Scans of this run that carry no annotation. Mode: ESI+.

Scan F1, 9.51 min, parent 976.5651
926.7932: 122
722.4412: 104
408.3270: 653
390.3366: 999
373.2902: 698
355.2999: 556
355.2785: 115
341.7351: 93
337.2887: 674
304.9186: 93
291.8868: 99
222.7670: 91
199.9547: 98
144.1344: 62
135.9178: 69
135.1515: 71
121.8854: 62
116.1505: 57

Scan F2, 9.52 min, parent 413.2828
340.1639: 999
321.8286: 309
123.8557: 290
94.8807: 314

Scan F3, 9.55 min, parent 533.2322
533.2325: 364
413.2834: 35
286.3173: 26
265.0359: 26
199.0106: 23
181.1983: 25
149.8578: 23
142.9384: 999

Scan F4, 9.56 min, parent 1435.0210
1432.8569: 755
1432.3226: 757
1426.3533: 714
1335.2526: 999
913.8987: 626
852.7736: 755
834.6603: 747
548.1535: 615
279.7796: 638
273.2818: 594
205.8035: 631
154.0118: 476

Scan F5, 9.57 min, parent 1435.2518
1432.1514: 460
1431.8562: 555
1430.5459: 403
1430.1648: 590
1425.5798: 439
1416.8066: 434
1386.7057: 493
1331.6807: 999
1086.0488: 414
1026.1473: 474
806.2197: 356
587.4618: 380
488.6888: 405
453.5090: 361
337.2778: 342
208.0217: 300
185.7769: 310
155.0334: 287

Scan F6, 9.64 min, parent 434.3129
377.2641: 999
376.2593: 526
210.2408: 410
134.8702: 428
94.1198: 447
91.0466: 404
70.9945: 454

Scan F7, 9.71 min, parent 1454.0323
1450.0403: 588
1435.5579: 430
1268.0588: 999
1254.9901: 623
1119.4867: 547
892.5580: 446
708.2092: 404
642.1084: 418
336.3464: 422
228.8308: 366
187.1094: 364
153.1782: 382
135.0612: 285

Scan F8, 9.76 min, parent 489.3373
489.3369: 999
471.3278: 82
447.2903: 159
385.2894: 71
321.1866: 68
297.2558: 82
233.1178: 108
215.1792: 148
191.0707: 105
163.0403: 76
161.1324: 135
147.1166: 122
135.1169: 81
129.0708: 113
121.1011: 80
106.0969: 61
95.0856: 85
81.0698: 76

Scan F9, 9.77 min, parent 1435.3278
1429.1775: 325
1398.3480: 999
1371.3007: 275
1322.8232: 781
1288.2319: 383
1286.0510: 237
1070.1584: 278
1042.6218: 301
1033.1744: 288
1027.7871: 296
1013.4160: 288
693.2424: 269
506.1875: 270
270.9532: 212
265.1050: 226
246.0789: 204
240.1346: 278
161.0951: 254

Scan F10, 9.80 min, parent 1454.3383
1452.7958: 999
1452.6058: 506
1451.4911: 520
1391.1541: 666
1296.3336: 302
1176.7974: 309
993.6338: 377
906.0155: 353
580.7838: 287
572.0798: 331
450.6606: 295
258.9254: 265
162.9662: 257
154.0098: 210

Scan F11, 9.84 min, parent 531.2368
531.2367: 327
411.2884: 12
183.9651: 22
160.9488: 22
142.9384: 999

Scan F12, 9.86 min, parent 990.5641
445.2846: 27
406.3319: 620
389.3048: 102
385.4361: 27
371.2950: 999
339.2683: 44
321.2835: 23
321.2584: 38
303.9524: 26
289.2160: 30
245.7523: 26
215.1794: 35
201.1642: 25
189.1640: 24
176.0119: 25
149.1328: 31
135.1167: 33
115.0752: 23

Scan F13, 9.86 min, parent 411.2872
411.2863: 999
389.3572: 21
325.8271: 23
167.0843: 20
65.0529: 18

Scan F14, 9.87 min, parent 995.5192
646.2327: 104
515.4747: 86
411.2868: 999
399.2497: 79
374.2831: 91
334.1950: 78
271.2504: 78
268.1930: 88
252.1901: 79
224.0203: 84
221.9235: 77
204.1567: 73
194.0343: 70
183.1973: 67
178.2266: 73
127.0348: 53
125.9969: 55
119.1112: 55

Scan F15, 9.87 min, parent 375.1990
359.1999: 999
344.1764: 595
343.1729: 29
320.1400: 154
319.1365: 33
316.1451: 63
303.1370: 59
288.1136: 59
212.0823: 145
211.0790: 144
196.0874: 49
195.0839: 48
180.0561: 110
179.0527: 154
155.0163: 50
153.0371: 31
151.0214: 48
139.0214: 68

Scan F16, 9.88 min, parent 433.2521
404.2502: 15
375.1994: 999
358.1964: 144
343.1731: 163
319.1362: 21
302.1332: 20
211.0787: 29
179.0527: 17
171.8949: 18
71.0179: 12

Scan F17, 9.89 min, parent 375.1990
360.1934: 999
345.1691: 614
343.1712: 49
321.1319: 146
304.1286: 74
289.1047: 85
213.0737: 276
212.0810: 93
211.0778: 63
197.0789: 107
181.0476: 265
180.0549: 72
179.0521: 66
157.0111: 53
155.0320: 88
153.0164: 105
149.0955: 53
141.0164: 80

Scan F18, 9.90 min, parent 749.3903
624.1602: 32
481.9660: 33
427.0661: 35
375.1997: 999
358.1967: 123
343.1726: 110
280.2661: 33
257.8388: 36
174.1005: 27
169.1409: 27
154.9205: 28
136.8361: 24
121.0003: 26
94.9059: 17

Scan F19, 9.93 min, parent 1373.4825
1284.3177: 999
900.5330: 580
893.5223: 595
848.3125: 491
776.8063: 531
480.0966: 484
432.3543: 465
392.4443: 478
127.9164: 311
120.9390: 314

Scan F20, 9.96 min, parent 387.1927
387.1935: 195
331.1307: 999
275.0678: 132
245.2941: 13
231.0783: 65
227.0470: 38
223.2263: 13
216.0421: 23
214.0256: 12
175.0156: 506
147.1170: 18
129.0698: 17
101.0598: 25
95.0492: 24
91.0543: 14
83.0491: 73
74.9908: 14
71.0491: 35

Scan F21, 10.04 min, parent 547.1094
547.1091: 83
158.8862: 28
154.0560: 26
136.0583: 25
132.9048: 999
121.0679: 31
120.0889: 68
119.0854: 158

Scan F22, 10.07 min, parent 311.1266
311.1262: 999
274.5424: 62
253.6450: 63
204.3681: 64
198.4749: 61
178.3051: 206
178.2949: 330
160.0368: 63
142.9384: 577
125.7496: 52
97.4194: 60
90.5677: 62
65.4191: 54

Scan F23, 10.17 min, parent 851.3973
647.9088: 279
509.2268: 305
502.1324: 272
479.1741: 318
464.4850: 290
437.1928: 999
293.1147: 276
215.9938: 246
97.1022: 141

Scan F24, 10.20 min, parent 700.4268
700.4310: 641
683.4048: 786
579.3427: 202
313.1821: 124
269.1556: 477
225.1289: 125
223.1130: 132
177.1133: 454
165.0919: 115
147.0815: 259
133.0868: 920
131.0863: 123
121.0655: 982
105.0705: 999
103.0549: 93
91.0547: 117
89.0602: 830
87.0445: 146

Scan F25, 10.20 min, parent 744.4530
744.4575: 786
727.4311: 710
313.1819: 113
269.1554: 454
225.1288: 129
221.1400: 103
177.1134: 412
147.0814: 228
133.0868: 978
131.0864: 165
131.0712: 146
121.0655: 999
119.0499: 101
105.0705: 994
103.0547: 119
91.0547: 123
89.0602: 892
87.0445: 214

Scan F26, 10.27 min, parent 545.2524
545.2496: 280
445.1402: 34
425.3038: 34
374.9025: 33
322.9596: 31
313.9258: 32
299.2387: 44
238.7859: 30
233.2722: 34
166.1656: 33
142.9384: 999
136.0040: 31

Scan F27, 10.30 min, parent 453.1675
453.1671: 999
171.2228: 54
166.9497: 59
119.9243: 61

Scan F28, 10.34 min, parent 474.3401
474.3398: 999
465.6660: 41
409.2676: 42
253.1267: 38
226.7802: 36
142.0683: 153
112.9762: 35
102.9439: 40
88.9933: 39
83.0713: 47
72.9683: 44

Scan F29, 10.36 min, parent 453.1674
453.1671: 999
423.6555: 48
420.2483: 53
414.0916: 46
372.1418: 46
88.0571: 39

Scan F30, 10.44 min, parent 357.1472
357.1468: 999
323.0090: 50
165.9603: 61
156.0017: 56
101.9997: 49

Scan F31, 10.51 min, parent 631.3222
613.3558: 999
372.7249: 365
330.1927: 458
280.9921: 305
263.2387: 333
235.1194: 412
181.9835: 404
117.0805: 344
110.0713: 343
82.9539: 306

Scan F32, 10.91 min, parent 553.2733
553.2720: 54
540.8242: 40
495.2195: 999
495.1826: 63
471.0857: 36
394.0977: 37
280.9720: 42
208.2102: 37
159.8585: 41
125.0920: 36
105.0334: 105
77.0804: 39

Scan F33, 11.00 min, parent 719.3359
719.3406: 999
390.1797: 190
371.1653: 889
179.1541: 171

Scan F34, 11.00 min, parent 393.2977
393.2974: 999
376.2602: 125
239.9808: 43
222.2691: 44
107.9676: 34

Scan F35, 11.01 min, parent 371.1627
371.1627: 999
367.2510: 46
208.7577: 47
206.8288: 57

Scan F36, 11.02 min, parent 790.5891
659.4823: 357
652.1649: 401
605.5490: 999
452.4712: 398
268.1318: 352
175.1328: 470
163.1313: 339
117.0908: 595
112.9064: 233
91.1185: 187
86.0481: 198

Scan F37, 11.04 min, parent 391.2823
391.2817: 999
300.9743: 30
136.8576: 32
119.9458: 38
110.0714: 31

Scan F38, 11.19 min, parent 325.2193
325.2194: 999
213.0942: 100
195.0837: 129
139.0209: 90
77.0838: 44
71.0854: 75
70.0238: 45
61.9967: 38
60.0294: 37

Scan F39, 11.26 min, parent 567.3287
532.3088: 22
469.4165: 22
441.7521: 21
429.3531: 35
429.3192: 999
271.7762: 25
200.8638: 26
177.2101: 23

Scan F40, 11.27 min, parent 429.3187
429.3185: 999
418.1103: 42
371.1629: 42
300.2818: 39
227.8582: 35
122.1176: 34
96.9180: 33

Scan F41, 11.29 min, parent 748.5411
748.5472: 999
731.5197: 355
592.8536: 167
591.3600: 371
506.4946: 334
313.9489: 177
221.1394: 184
177.1130: 345
138.1468: 166
133.0869: 555
89.0602: 945

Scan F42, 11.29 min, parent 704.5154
704.5204: 979
687.4934: 462
584.8911: 123
547.3364: 253
365.9775: 117
313.0259: 109
273.2444: 116
254.8136: 117
177.1133: 392
133.0868: 771
94.9675: 107
89.0602: 999
87.0446: 176
85.1014: 217
83.9963: 121

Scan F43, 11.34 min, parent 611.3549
488.8006: 70
473.3444: 999
448.1992: 65
376.7286: 61
304.6856: 68
280.1015: 61
141.8247: 69

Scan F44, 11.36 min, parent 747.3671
747.3723: 999
594.2587: 16
426.2076: 92
398.0078: 18
385.1812: 846
231.0514: 18
97.0621: 15
89.9657: 15
83.0398: 30

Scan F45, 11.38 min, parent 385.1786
367.4142: 157
282.4007: 161
228.9314: 174
178.3043: 999
178.2943: 954
147.8128: 164
146.7557: 190
126.4732: 161
113.6525: 180
92.1402: 147
74.7312: 200

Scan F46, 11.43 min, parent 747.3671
747.3721: 999
493.0057: 79
385.1811: 879
193.9171: 69
125.1298: 67
87.8827: 69

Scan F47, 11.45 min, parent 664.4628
664.4619: 999
647.4337: 409
504.6952: 206
496.2707: 198
442.3848: 179
368.7590: 174
308.3119: 186
294.1130: 207
233.1904: 201
177.1125: 202
133.0855: 202
100.9779: 158

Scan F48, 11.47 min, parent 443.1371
443.1379: 54
385.2076: 33
385.1789: 999
216.7658: 31
196.1825: 33
80.9478: 61

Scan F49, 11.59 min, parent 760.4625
581.7227: 557
575.2419: 531
536.1938: 579
535.7897: 583
330.4098: 500
136.8462: 454
105.0697: 999
89.0596: 394

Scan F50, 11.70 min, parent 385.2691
385.2689: 999
323.9594: 69
217.9769: 56
215.1392: 60
209.0131: 61
71.0233: 48
62.9333: 61

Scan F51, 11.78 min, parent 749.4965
749.4963: 999
647.4273: 628
282.3472: 253
212.1902: 403
202.8477: 287
185.8779: 226
175.0899: 229
114.9793: 216
114.8373: 179
105.8722: 185
104.9289: 158
104.8961: 155
94.8772: 122

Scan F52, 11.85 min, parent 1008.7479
922.1871: 100
758.6224: 100
748.7156: 158
520.5081: 329
506.4926: 999
280.7421: 93
217.7447: 97
191.1677: 80
159.0604: 75
137.9531: 91
137.1112: 74
113.8653: 66
100.0485: 58

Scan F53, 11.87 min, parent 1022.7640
762.7322: 194
520.5084: 999
305.3421: 59
186.0704: 60
163.7948: 47
161.0901: 51
147.0461: 45
110.0700: 34
110.0023: 36
107.0567: 36

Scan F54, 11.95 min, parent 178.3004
90.0810: 999
50.9815: 974

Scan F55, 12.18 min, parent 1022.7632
787.8976: 40
762.7318: 159
756.4041: 40
534.5248: 96
520.5085: 999
448.3428: 44
427.8128: 38
365.8351: 36
297.8920: 33
271.0179: 34
205.0868: 33
152.8600: 30
127.8442: 26
117.1535: 25
104.9375: 20
99.8925: 19

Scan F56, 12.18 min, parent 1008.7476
903.8665: 66
748.7156: 198
520.5090: 353
506.4930: 999
252.2740: 57
153.8702: 47
144.0250: 42
129.0630: 42
128.0125: 35
126.9976: 38
119.0637: 44
117.8913: 36
115.9305: 34
100.9773: 30
99.0982: 35

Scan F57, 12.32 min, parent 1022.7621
916.0581: 36
875.1664: 34
835.6800: 34
762.7338: 134
694.5801: 36
681.5023: 34
538.5234: 38
534.5261: 62
520.5095: 999
520.4753: 27
306.6764: 32
262.0051: 35
248.0901: 30
222.0035: 32
215.9281: 27
139.8801: 23
131.9780: 24
131.8693: 22

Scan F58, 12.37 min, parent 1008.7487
904.6476: 45
748.7162: 78
560.9617: 42
520.5076: 218
506.4926: 999
474.1014: 38
432.8813: 38
160.8917: 35
127.0601: 28

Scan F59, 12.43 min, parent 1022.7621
792.9080: 29
762.7340: 143
666.7759: 32
534.5266: 57
520.5095: 999
516.1721: 27
514.0486: 39
502.4989: 40
497.0237: 35
443.6919: 30
407.2425: 28
336.0197: 29
292.0868: 27
261.9599: 27
170.1489: 21
139.9167: 19
130.0660: 20

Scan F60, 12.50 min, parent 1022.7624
762.7336: 145
538.5192: 52
534.5245: 94
531.6567: 31
520.5093: 999
458.0421: 25
264.7176: 25
209.8665: 20
192.9671: 21
183.1474: 22
116.8707: 18
116.0716: 16
115.9487: 14
109.0595: 16

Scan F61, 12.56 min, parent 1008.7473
748.7181: 113
727.2955: 38
626.4660: 32
573.1465: 31
520.5100: 183
506.5381: 34
506.4940: 999
506.4505: 47
312.8261: 27
265.0869: 27
248.2130: 27
244.7294: 25
241.0778: 26
197.9910: 25
191.2274: 25
174.0108: 25
172.0428: 23
126.0983: 22

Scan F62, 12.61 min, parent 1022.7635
994.8376: 23
986.2898: 27
772.5806: 22
762.7347: 122
534.5247: 89
520.5095: 999
520.4641: 23
502.5020: 25
492.3239: 24
425.7948: 20
404.4043: 20
124.8410: 12
115.0003: 14

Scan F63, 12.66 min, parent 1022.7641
762.7338: 110
734.3440: 22
538.5207: 29
534.5248: 81
520.5549: 30
520.5095: 999
245.0069: 18
197.7672: 18
181.2223: 14
155.1861: 16
148.0388: 14
147.1517: 15
135.0174: 17
130.1515: 16
121.8991: 13

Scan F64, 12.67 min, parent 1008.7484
748.7182: 165
744.2030: 29
557.0367: 25
520.5095: 208
506.4936: 999
506.4503: 46
503.5907: 26
488.4848: 25
351.1409: 26
329.8112: 25
259.1942: 25
170.9741: 22
132.8580: 17
131.1343: 18
131.0867: 21
105.0790: 16
104.0076: 14
102.1004: 16

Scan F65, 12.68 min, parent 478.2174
478.2176: 565
417.3497: 14
373.1823: 28
262.3107: 11
204.1685: 13
166.0196: 12
129.1021: 28
110.0713: 32
105.0333: 999
95.0490: 128
91.0746: 12
84.0806: 26

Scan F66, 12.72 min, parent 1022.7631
867.0695: 19
762.7341: 118
696.6480: 17
667.0858: 17
639.2195: 17
567.9397: 20
538.5203: 23
534.5255: 71
520.5553: 29
520.5094: 999
520.4639: 19
502.4971: 19
485.3677: 20
465.7825: 19
393.3897: 18
304.8541: 17
279.1888: 16
223.9269: 17

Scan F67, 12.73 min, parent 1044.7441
1044.7439: 999
882.6910: 156
802.7289: 105
784.7140: 657
551.6143: 54
454.7699: 54
221.1600: 41
211.8830: 42
131.9533: 41
116.0809: 32

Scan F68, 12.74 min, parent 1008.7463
748.7184: 155
608.2408: 22
577.9591: 28
524.5057: 40
520.5099: 215
506.4940: 999
502.7610: 26
495.3610: 25
454.5260: 23
439.2592: 28
407.7151: 24
342.8738: 19
305.0477: 22
212.9470: 21
158.8627: 22
155.8019: 20
129.8466: 18
117.9466: 17

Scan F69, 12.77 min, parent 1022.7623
898.2510: 18
864.0900: 17
762.7339: 157
591.0910: 17
545.5804: 19
538.5198: 45
534.5250: 111
520.5554: 32
520.5095: 999
502.5001: 22
449.9205: 17
443.9162: 16
443.2440: 18
418.4268: 16
286.2639: 15
211.7541: 14
189.9299: 14
139.9009: 13

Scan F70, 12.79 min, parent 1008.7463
800.3495: 24
770.9872: 23
748.7204: 165
585.6852: 26
524.5052: 49
520.5103: 232
517.3566: 24
506.4938: 999
506.4503: 32
488.4847: 30
343.6851: 22
291.7418: 26
283.2363: 21
273.0497: 23
272.2412: 22
230.1218: 20
196.9559: 19
156.1139: 18

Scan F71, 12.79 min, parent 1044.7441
1044.7426: 999
882.6920: 156
802.7236: 149
784.7141: 831
559.3806: 45
520.5106: 55
482.8697: 45
443.9005: 45
439.0969: 47
407.4710: 47
176.9426: 40
156.9498: 38
150.0312: 39
135.9883: 31
121.9488: 29
116.0848: 25
115.1457: 33
104.1276: 25

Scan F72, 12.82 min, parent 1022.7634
762.7340: 130
538.5200: 43
534.5261: 73
520.5097: 999
502.5000: 34
367.3833: 12
246.2601: 11

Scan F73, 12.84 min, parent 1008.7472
748.7180: 155
524.5043: 23
520.5093: 168
506.4937: 999
506.4503: 29
500.1878: 17
488.4840: 29
374.0827: 18
342.2545: 16
214.9369: 17
151.0324: 14
142.9804: 16
136.0351: 11
121.0955: 11

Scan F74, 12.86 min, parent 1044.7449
1044.7468: 999
882.6951: 175
846.2126: 43
802.7263: 122
784.7159: 599
624.5688: 33
622.4575: 45
542.4936: 36
527.0495: 27
520.5084: 50
162.1492: 26
153.0777: 24
107.9185: 22

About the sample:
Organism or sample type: Bifidobacterium longum
Mass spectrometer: Orbitrap Fusion Lumos
Preparation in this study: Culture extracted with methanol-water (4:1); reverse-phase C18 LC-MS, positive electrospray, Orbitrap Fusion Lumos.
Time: 8 hours
Material: culture
Extract: methanol-water (4:1)
Treatment: GR-7 (bile salt hydrolase inhibitor) with cholic acid and deoxycholic acid
Method: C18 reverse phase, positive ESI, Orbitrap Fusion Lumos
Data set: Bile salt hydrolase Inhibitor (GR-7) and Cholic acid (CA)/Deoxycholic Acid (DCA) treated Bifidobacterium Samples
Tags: Bifidobacterium, Bile Acids, GR-7
